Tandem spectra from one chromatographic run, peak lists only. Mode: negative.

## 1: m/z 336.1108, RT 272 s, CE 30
strong, >20%: 59.0144, 132.9855, 153.0411

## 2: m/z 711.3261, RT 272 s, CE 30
strong, >20%: 711.3239 | weak, <20%: 552.2712

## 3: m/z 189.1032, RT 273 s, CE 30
strong, >20%: 43.0207, 59.0137

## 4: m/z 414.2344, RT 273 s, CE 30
strong, >20%: 130.0871, 155.0772, 283.1482

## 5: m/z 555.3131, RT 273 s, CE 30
strong, >20%: 440.2837, 525.3157

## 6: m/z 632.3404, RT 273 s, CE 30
strong, >20%: 320.1149, 411.3122, 517.2211, 588.2721, 596.3790 | weak, <20%: 364.1418, 594.3657, 596.3533

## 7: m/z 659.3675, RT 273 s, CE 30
strong, >20%: 61.9886, 130.0856, 596.3710

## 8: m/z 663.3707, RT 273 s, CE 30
strong, >20%: 619.3499, 663.3766 | weak, <20%: 619.3856

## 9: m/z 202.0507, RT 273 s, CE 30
strong, >20%: 59.0144 | weak, <20%: 60.0188

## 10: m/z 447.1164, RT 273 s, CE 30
strong, >20%: 365.1274

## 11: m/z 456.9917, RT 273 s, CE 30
strong, >20%: 217.0042, 440.2027 | weak, <20%: 217.0201

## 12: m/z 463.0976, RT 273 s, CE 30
strong, >20%: 217.0005, 283.1256, 402.9678 | weak, <20%: 189.0991

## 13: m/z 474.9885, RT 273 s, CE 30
strong, >20%: 272.9532, 317.0051 | weak, <20%: 189.1000, 332.9799

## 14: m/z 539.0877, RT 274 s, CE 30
strong, >20%: 419.0682, 447.0376

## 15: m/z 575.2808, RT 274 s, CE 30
strong, >20%: 545.2659, 575.2820

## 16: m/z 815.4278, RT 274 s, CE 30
strong, >20%: 559.1692, 559.1991, 815.4312 | weak, <20%: 397.1305, 539.2849, 559.1796, 577.1765, 577.2092, 653.3458, 812.8466

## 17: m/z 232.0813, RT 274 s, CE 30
strong, >20%: 82.0634

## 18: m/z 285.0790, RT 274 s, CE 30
strong, >20%: 59.0141, 61.9900, 156.0128

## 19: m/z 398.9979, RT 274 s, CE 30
strong, >20%: 89.0253, 159.0177, 316.9968 | weak, <20%: 59.0163, 119.0283, 298.9908

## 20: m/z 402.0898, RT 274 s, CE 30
strong, >20%: 61.9896, 184.0542

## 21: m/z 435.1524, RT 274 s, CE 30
strong, >20%: 274.0850, 361.1189 | weak, <20%: 59.0146, 73.0296

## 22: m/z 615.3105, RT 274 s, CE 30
strong, >20%: 61.9874, 552.2949

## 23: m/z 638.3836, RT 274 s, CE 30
strong, >20%: 638.3851 | weak, <20%: 314.1875

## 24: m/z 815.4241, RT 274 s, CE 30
strong, >20%: 559.1824, 815.4275 | weak, <20%: 397.1283, 415.1451, 559.2005, 565.9708, 577.1941

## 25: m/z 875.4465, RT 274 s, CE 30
strong, >20%: 815.4266 | weak, <20%: 559.1839

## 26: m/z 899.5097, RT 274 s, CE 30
strong, >20%: 815.4415, 899.5139 | weak, <20%: 839.4047

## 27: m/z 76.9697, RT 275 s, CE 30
strong, >20%: 59.9692, 76.9690

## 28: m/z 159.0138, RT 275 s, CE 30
strong, >20%: 59.0154 | weak, <20%: 84.9428

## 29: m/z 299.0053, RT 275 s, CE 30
strong, >20%: 59.0150, 156.9820, 173.0119, 217.0030 | weak, <20%: 61.9901, 223.0317

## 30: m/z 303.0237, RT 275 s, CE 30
strong, >20%: 59.0121, 61.9898, 100.0044, 159.0192, 161.0064

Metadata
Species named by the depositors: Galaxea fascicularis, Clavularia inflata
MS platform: ABI Sciex 6600 TripleTOF
Material: whole coral holobiont
Method: HILIC, negative mode
Time: 72 h
Treatment: heat stress (33 °C)
Sample: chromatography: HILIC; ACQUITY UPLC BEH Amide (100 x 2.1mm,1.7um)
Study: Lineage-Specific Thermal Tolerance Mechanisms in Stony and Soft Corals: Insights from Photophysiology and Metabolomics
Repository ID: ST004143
